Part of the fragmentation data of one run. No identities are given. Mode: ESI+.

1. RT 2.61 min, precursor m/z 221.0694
m/z | int
:--- | :---
109.115 | 178
110.992 | 359
132.022 | 401
135.035 | 442
137.084 | 165
146.958 | 113
152.959 | 490
159.053 | 323
178.116 | 381
188.928 | 450
190.908 | 293
201.008 | 263
201.834 | 238
202.966 | 999

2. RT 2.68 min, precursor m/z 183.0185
m/z | int
:--- | :---
110.990 | 116
120.928 | 156
125.014 | 300
133.146 | 125
135.040 | 425
135.897 | 224
136.156 | 135
139.022 | 296
141.957 | 145
145.082 | 85
163.166 | 999
164.023 | 88
165.113 | 628
169.899 | 90

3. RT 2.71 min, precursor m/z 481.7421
m/z | int
:--- | :---
299.950 | 327
319.125 | 228
373.047 | 173
375.104 | 999
376.101 | 329
405.914 | 190
417.074 | 319
420.663 | 237
435.993 | 184
461.966 | 189
462.950 | 284
463.771 | 204
464.014 | 390
465.000 | 424

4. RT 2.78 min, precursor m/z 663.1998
m/z | int
:--- | :---
382.040 | 124
479.917 | 90
495.153 | 237
495.311 | 76
496.244 | 360
551.294 | 999
552.274 | 163
599.581 | 117
601.039 | 145
607.284 | 779
607.518 | 138
608.289 | 365
627.836 | 129
644.085 | 72

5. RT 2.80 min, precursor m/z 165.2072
m/z | int
:--- | :---
107.111 | 180
117.108 | 999
123.105 | 372
134.928 | 320
136.081 | 268
144.815 | 481
147.866 | 55

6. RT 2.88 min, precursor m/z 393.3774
m/z | int
:--- | :---
225.121 | 194
247.835 | 150
251.084 | 270
259.092 | 162
268.130 | 999
269.194 | 327
309.242 | 129
334.985 | 124
335.284 | 176
351.819 | 125
373.077 | 188
375.113 | 227
375.343 | 148
377.019 | 129

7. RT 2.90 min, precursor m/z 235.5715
m/z | int
:--- | :---
105.067 | 458
157.083 | 392
159.133 | 619
160.022 | 333
174.991 | 589
185.025 | 390
189.138 | 667
191.175 | 699
191.947 | 460
193.019 | 542
203.136 | 740
205.928 | 317
206.900 | 624
217.093 | 999

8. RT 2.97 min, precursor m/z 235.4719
m/z | int
:--- | :---
139.050 | 206
152.116 | 243
157.091 | 457
159.128 | 679
161.021 | 198
174.053 | 241
176.083 | 224
185.106 | 731
187.946 | 293
189.062 | 999
190.012 | 319
191.024 | 179
207.068 | 239
217.147 | 375

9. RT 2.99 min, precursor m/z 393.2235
m/z | int
:--- | :---
149.025 | 239
227.067 | 189
239.098 | 168
251.182 | 261
260.261 | 168
261.930 | 180
268.089 | 999
268.292 | 433
269.122 | 339
279.003 | 323
280.181 | 168
370.304 | 161
374.916 | 290
376.256 | 162

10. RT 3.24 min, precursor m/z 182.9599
m/z | int
:--- | :---
107.085 | 156
114.146 | 60
120.897 | 202
123.032 | 681
137.091 | 109
139.115 | 194
145.023 | 230
147.017 | 38
148.990 | 128
150.897 | 341
156.116 | 438
163.053 | 999
165.027 | 315
165.143 | 85

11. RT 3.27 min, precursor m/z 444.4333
m/z | int
:--- | :---
261.920 | 613
263.918 | 172
281.993 | 202
310.137 | 151
370.029 | 389
380.150 | 208
381.102 | 161
396.954 | 127
397.989 | 202
425.030 | 129
425.233 | 128
426.163 | 999
427.124 | 283
434.898 | 148

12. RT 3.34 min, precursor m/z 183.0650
m/z | int
:--- | :---
106.959 | 511
111.146 | 81
117.052 | 169
121.104 | 200
122.985 | 793
124.052 | 80
124.930 | 249
133.147 | 223
139.928 | 341
147.049 | 59
163.041 | 999
163.959 | 129
164.185 | 378
165.058 | 639

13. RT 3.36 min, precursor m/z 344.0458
m/z | int
:--- | :---
126.051 | 112
170.021 | 61
211.037 | 49
251.993 | 86
270.949 | 59
279.989 | 42
322.076 | 53
323.114 | 45
325.214 | 198
326.127 | 999
327.146 | 765
328.089 | 47
331.802 | 88
334.678 | 50

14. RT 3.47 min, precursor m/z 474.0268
m/z | int
:--- | :---
382.917 | 193
385.961 | 129
393.938 | 118
400.876 | 447
402.048 | 153
411.999 | 281
412.948 | 180
430.005 | 999
430.929 | 246
444.210 | 135
447.991 | 313
448.970 | 177
455.946 | 345
458.098 | 118

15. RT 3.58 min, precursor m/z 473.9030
m/z | int
:--- | :---
233.911 | 293
291.935 | 308
310.101 | 803
310.973 | 283
411.987 | 294
413.932 | 443
428.097 | 275
437.244 | 337
444.129 | 999
445.179 | 510
454.042 | 535
454.921 | 283
455.951 | 330
457.126 | 292

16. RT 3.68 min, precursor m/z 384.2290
m/z | int
:--- | :---
158.039 | 999
194.079 | 185
212.962 | 213
304.070 | 214
320.098 | 495
347.169 | 161
352.045 | 155
360.702 | 160
364.168 | 511
365.053 | 599
365.834 | 181
366.099 | 433
367.116 | 316
368.029 | 182

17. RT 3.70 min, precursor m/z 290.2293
m/z | int
:--- | :---
104.065 | 999
132.040 | 390
178.106 | 204
193.125 | 192
212.091 | 233
230.117 | 296
234.022 | 158
234.952 | 164
254.184 | 448
261.120 | 433
267.956 | 191
271.118 | 265
271.994 | 387
272.250 | 496

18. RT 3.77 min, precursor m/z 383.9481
m/z | int
:--- | :---
158.118 | 53
270.158 | 34
320.149 | 159
321.210 | 101
336.228 | 51
338.986 | 33
347.133 | 999
348.146 | 213
350.144 | 33
353.998 | 36
364.126 | 369
365.124 | 432
366.159 | 232
367.010 | 38

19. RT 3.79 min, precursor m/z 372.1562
m/z | int
:--- | :---
133.064 | 577
147.064 | 208
177.115 | 550
238.050 | 185
260.090 | 195
308.184 | 261
311.047 | 145
326.052 | 342
327.100 | 173
352.154 | 456
353.143 | 484
354.164 | 999
355.073 | 408
356.111 | 173

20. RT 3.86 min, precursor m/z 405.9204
m/z | int
:--- | :---
310.149 | 270
311.144 | 80
322.112 | 35
352.171 | 34
370.138 | 397
371.165 | 127
386.123 | 50
388.134 | 999
389.086 | 160

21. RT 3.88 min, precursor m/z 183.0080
m/z | int
:--- | :---
111.053 | 196
113.053 | 319
121.060 | 133
132.896 | 105
135.001 | 224
139.130 | 173
145.084 | 81
146.956 | 59
149.022 | 172
163.116 | 999
163.806 | 328
164.093 | 147

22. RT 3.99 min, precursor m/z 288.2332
m/z | int
:--- | :---
118.057 | 508
171.136 | 24
252.121 | 108
269.001 | 21
270.125 | 999
271.146 | 117

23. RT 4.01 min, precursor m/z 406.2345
m/z | int
:--- | :---
310.167 | 62
352.220 | 25
370.157 | 222
371.179 | 56
388.151 | 999
389.153 | 210

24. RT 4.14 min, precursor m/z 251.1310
m/z | int
:--- | :---
139.084 | 245
165.115 | 539
181.084 | 338
187.021 | 187
191.000 | 401
193.052 | 204
195.960 | 320
205.022 | 735
205.959 | 269
207.085 | 526
207.991 | 688
209.108 | 999
233.129 | 832
234.209 | 685

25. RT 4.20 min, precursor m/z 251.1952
m/z | int
:--- | :---
161.072 | 164
173.137 | 320
177.175 | 195
190.107 | 220
191.098 | 495
202.964 | 179
205.026 | 314
209.137 | 486
215.132 | 304
221.959 | 180
231.055 | 731
232.090 | 287
233.050 | 999
241.240 | 167

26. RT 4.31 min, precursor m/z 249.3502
m/z | int
:--- | :---
114.003 | 63
119.118 | 75
121.111 | 43
152.990 | 39
165.038 | 820
175.116 | 35
188.955 | 94
189.959 | 154
199.115 | 59
213.086 | 84
219.053 | 29
228.939 | 999
229.949 | 542
231.087 | 35

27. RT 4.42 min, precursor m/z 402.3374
m/z | int
:--- | :---
159.059 | 50
186.078 | 26
214.024 | 75
226.140 | 173
232.026 | 999
233.040 | 107
320.105 | 49
348.132 | 57
356.154 | 23
366.142 | 78
374.130 | 28
383.101 | 52
384.149 | 315
385.135 | 77

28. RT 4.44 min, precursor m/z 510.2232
m/z | int
:--- | :---
343.132 | 999
344.089 | 184
345.031 | 22
426.156 | 25
427.116 | 280
428.087 | 40

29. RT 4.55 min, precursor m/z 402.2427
m/z | int
:--- | :---
159.042 | 80
174.046 | 149
214.090 | 66
226.089 | 166
232.047 | 999
233.048 | 121
366.222 | 135
369.059 | 152
371.019 | 95
373.133 | 62
382.120 | 297
383.126 | 229
384.139 | 541
385.164 | 181

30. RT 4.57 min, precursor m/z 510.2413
m/z | int
:--- | :---
281.991 | 208
283.040 | 88
285.041 | 107
343.132 | 999
344.060 | 149
381.081 | 139
409.112 | 84
426.131 | 96
427.145 | 582
428.107 | 107
429.115 | 477
447.121 | 395
448.138 | 79
491.007 | 110

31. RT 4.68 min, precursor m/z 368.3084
m/z | int
:--- | :---
304.036 | 26
304.257 | 23
322.109 | 165
332.117 | 50
349.147 | 45
350.160 | 999
351.138 | 220

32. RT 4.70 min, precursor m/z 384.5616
m/z | int
:--- | :---
158.024 | 137
212.970 | 190
214.992 | 55
259.017 | 79
320.190 | 54
322.136 | 84
323.126 | 78
338.120 | 111
348.195 | 56
350.955 | 107
365.062 | 517
366.143 | 999
367.139 | 296
368.136 | 224

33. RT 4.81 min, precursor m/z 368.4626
m/z | int
:--- | :---
141.131 | 222
197.068 | 110
212.960 | 72
305.053 | 75
306.161 | 69
308.143 | 117
321.126 | 55
322.165 | 208
331.077 | 142
332.090 | 60
333.092 | 58
349.126 | 623
350.126 | 999
351.222 | 292

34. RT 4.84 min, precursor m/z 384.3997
m/z | int
:--- | :---
232.044 | 401
303.051 | 209
321.088 | 437
331.077 | 235
339.018 | 248
341.892 | 120
349.091 | 564
360.953 | 101
361.806 | 188
363.344 | 99
363.991 | 97
365.065 | 594
366.138 | 688
367.076 | 999

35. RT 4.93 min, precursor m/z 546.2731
m/z | int
:--- | :---
281.959 | 108
299.999 | 343
423.056 | 94
424.097 | 86
440.149 | 138
475.100 | 91
487.108 | 85
492.013 | 102
510.094 | 897
511.106 | 334
527.086 | 292
528.020 | 999
529.035 | 334
530.013 | 136

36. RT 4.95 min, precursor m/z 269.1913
m/z | int
:--- | :---
177.147 | 27
193.112 | 28
203.038 | 68
231.060 | 433
232.040 | 54
233.106 | 24
249.040 | 999
250.051 | 179
251.049 | 21

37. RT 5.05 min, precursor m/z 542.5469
m/z | int
:--- | :---
253.967 | 278
282.016 | 433
297.145 | 346
316.035 | 593
436.104 | 509
454.089 | 962
455.088 | 413
468.105 | 809
470.140 | 366
480.141 | 661
496.104 | 999
524.120 | 438
525.170 | 357
526.078 | 458

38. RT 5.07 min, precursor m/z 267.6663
m/z | int
:--- | :---
133.022 | 30
188.879 | 36
192.937 | 47
203.104 | 51
231.035 | 369
231.240 | 46
232.122 | 42
249.056 | 999
250.026 | 130

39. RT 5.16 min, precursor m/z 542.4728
m/z | int
:--- | :---
298.007 | 319
299.034 | 370
299.991 | 289
315.981 | 409
317.041 | 513
454.134 | 394
456.075 | 401
468.125 | 316
496.091 | 543
514.173 | 304
523.031 | 316
524.106 | 999
525.080 | 466
526.024 | 843

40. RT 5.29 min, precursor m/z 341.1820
m/z | int
:--- | :---
115.081 | 76
153.175 | 32
171.048 | 122
181.106 | 49
191.020 | 32
209.067 | 55
243.124 | 26
261.154 | 32
277.152 | 68
295.068 | 65
305.077 | 85
322.141 | 22
323.119 | 999
324.104 | 211

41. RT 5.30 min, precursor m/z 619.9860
m/z | int
:--- | :---
228.978 | 108
335.863 | 48
357.110 | 151
358.098 | 69
375.132 | 140
376.133 | 46
377.084 | 113
460.151 | 50
481.162 | 999
482.160 | 278
483.112 | 90
488.117 | 195
489.096 | 76
582.900 | 82

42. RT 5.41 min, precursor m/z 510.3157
m/z | int
:--- | :---
198.021 | 64
217.008 | 59
235.981 | 72
282.014 | 999
283.014 | 158
284.011 | 211
286.029 | 86
341.169 | 64
382.042 | 71
408.075 | 199
424.154 | 88
427.127 | 127
492.038 | 143
493.093 | 103

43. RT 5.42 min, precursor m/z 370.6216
m/z | int
:--- | :---
105.088 | 133
109.114 | 183
127.136 | 363
133.153 | 216
147.063 | 319
175.084 | 220
193.060 | 110
211.058 | 999
229.061 | 260
266.974 | 112
283.044 | 197
341.052 | 827
342.068 | 138
343.066 | 278

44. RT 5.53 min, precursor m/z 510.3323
m/z | int
:--- | :---
282.010 | 999
283.010 | 153
284.017 | 170
285.987 | 95
341.014 | 83
396.024 | 97
408.126 | 132
409.051 | 156
426.029 | 170
427.081 | 225
491.093 | 119
492.028 | 355
493.019 | 362
494.051 | 103

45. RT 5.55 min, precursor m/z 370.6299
m/z | int
:--- | :---
109.144 | 131
147.068 | 168
193.118 | 172
202.047 | 999
211.083 | 411
229.070 | 190
256.105 | 144
326.097 | 153
341.007 | 274
348.003 | 130
351.097 | 156
352.205 | 181
353.182 | 198
354.078 | 154

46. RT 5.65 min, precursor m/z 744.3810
m/z | int
:--- | :---
282.039 | 23
284.060 | 437
285.043 | 55
512.164 | 127
513.123 | 50
514.083 | 999
515.095 | 208

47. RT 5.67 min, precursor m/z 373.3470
m/z | int
:--- | :---
135.063 | 156
149.115 | 238
177.132 | 215
195.129 | 420
213.120 | 720
231.086 | 203
232.054 | 134
240.021 | 129
249.002 | 166
258.035 | 999
259.040 | 479
260.055 | 103
284.063 | 214
337.037 | 199

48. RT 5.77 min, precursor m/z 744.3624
m/z | int
:--- | :---
284.026 | 181
285.021 | 39
371.107 | 20
512.111 | 276
513.175 | 103
514.100 | 999
515.097 | 313
516.072 | 38
622.958 | 20
706.148 | 21
707.048 | 29
725.014 | 33
725.255 | 30
727.193 | 21

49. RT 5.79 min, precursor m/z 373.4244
m/z | int
:--- | :---
211.059 | 343
213.115 | 237
216.024 | 302
221.186 | 232
250.009 | 367
257.062 | 289
258.032 | 651
269.041 | 220
303.049 | 279
319.061 | 695
337.202 | 918
354.065 | 999
354.969 | 429
355.979 | 348

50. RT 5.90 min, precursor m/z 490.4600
m/z | int
:--- | :---
289.076 | 57
319.129 | 190
320.152 | 66
357.173 | 81
375.186 | 417
376.150 | 134
386.171 | 168
387.134 | 68
388.127 | 999
389.048 | 224
404.208 | 74
454.150 | 68
472.146 | 470
473.106 | 101

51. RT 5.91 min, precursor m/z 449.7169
m/z | int
:--- | :---
175.058 | 47
198.075 | 58
220.008 | 56
292.076 | 66
293.188 | 47
294.136 | 68
322.088 | 395
333.132 | 136
364.101 | 64
388.134 | 169
390.008 | 46
431.162 | 77
432.113 | 999
433.130 | 139

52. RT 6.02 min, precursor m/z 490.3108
m/z | int
:--- | :---
259.007 | 540
356.129 | 137
373.174 | 137
374.135 | 166
375.137 | 297
376.092 | 85
388.139 | 290
389.111 | 84
420.302 | 110
446.169 | 93
460.186 | 85
471.207 | 271
472.132 | 999
473.095 | 200

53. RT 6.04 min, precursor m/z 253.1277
m/z | int
:--- | :---
149.058 | 224
168.057 | 352
169.147 | 194
178.954 | 228
184.928 | 300
187.084 | 395
190.866 | 249
191.121 | 250
196.037 | 180
214.969 | 423
216.945 | 638
232.972 | 999
234.004 | 437
235.066 | 181

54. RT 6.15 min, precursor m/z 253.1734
m/z | int
:--- | :---
154.897 | 130
156.973 | 139
158.022 | 174
163.021 | 145
174.950 | 151
181.128 | 177
209.167 | 181
215.103 | 191
216.837 | 155
218.932 | 282
222.053 | 239
233.065 | 999
234.212 | 165
235.086 | 177

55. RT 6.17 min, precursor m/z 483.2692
m/z | int
:--- | :---
170.085 | 54
248.996 | 61
251.085 | 75
253.106 | 999
254.057 | 147
254.984 | 62
367.175 | 44
401.117 | 49
420.144 | 485
421.123 | 101
448.115 | 143
464.159 | 161
465.089 | 136
466.154 | 145

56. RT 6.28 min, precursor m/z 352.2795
m/z | int
:--- | :---
126.042 | 999
127.054 | 33
136.040 | 28
182.015 | 96
288.133 | 54
306.077 | 25
316.098 | 232
317.178 | 39
334.149 | 250
335.069 | 65

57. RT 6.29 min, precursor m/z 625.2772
m/z | int
:--- | :---
214.996 | 101
323.053 | 62
355.143 | 150
460.114 | 164
462.123 | 64
488.115 | 999
489.121 | 326
490.118 | 65
563.177 | 82
589.015 | 112
605.871 | 61
606.243 | 109
607.213 | 69
608.092 | 117

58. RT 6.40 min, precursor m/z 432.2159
m/z | int
:--- | :---
237.071 | 66
261.180 | 84
273.172 | 98
299.141 | 30
315.195 | 215
316.232 | 37
317.180 | 999
318.194 | 204
343.135 | 45
361.166 | 41
362.121 | 23
388.171 | 609
389.195 | 91
414.191 | 82

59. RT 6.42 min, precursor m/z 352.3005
m/z | int
:--- | :---
125.116 | 192
126.011 | 632
182.084 | 161
257.243 | 135
267.115 | 151
269.049 | 244
291.094 | 161
298.116 | 158
307.068 | 213
316.112 | 521
332.127 | 273
333.176 | 999
334.103 | 529
335.126 | 500

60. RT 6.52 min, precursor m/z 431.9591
m/z | int
:--- | :---
237.101 | 318
251.047 | 129
259.151 | 105
294.107 | 174
315.149 | 892
316.204 | 215
317.159 | 999
318.198 | 176
322.116 | 489
386.159 | 103
388.106 | 208
400.176 | 104
412.212 | 105
415.013 | 105

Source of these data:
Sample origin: Fungi
MS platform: amaZon X
Study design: Crude extracts of many fungal strains isolated from plant root endosphere were profiled by UPLC-ESI-MS/MS for chemotaxonomy. Each run is a different strain in pure culture.
Preparation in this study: Crude extracts of fungal strains in pure culture analysed by UPLC-ESI-MS/MS on an amaZon X ion trap.
Sample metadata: setting: root endosphere isolate; material: crude extract of pure fungal culture; method: UPLC-ESI-MS/MS, amaZon X
Data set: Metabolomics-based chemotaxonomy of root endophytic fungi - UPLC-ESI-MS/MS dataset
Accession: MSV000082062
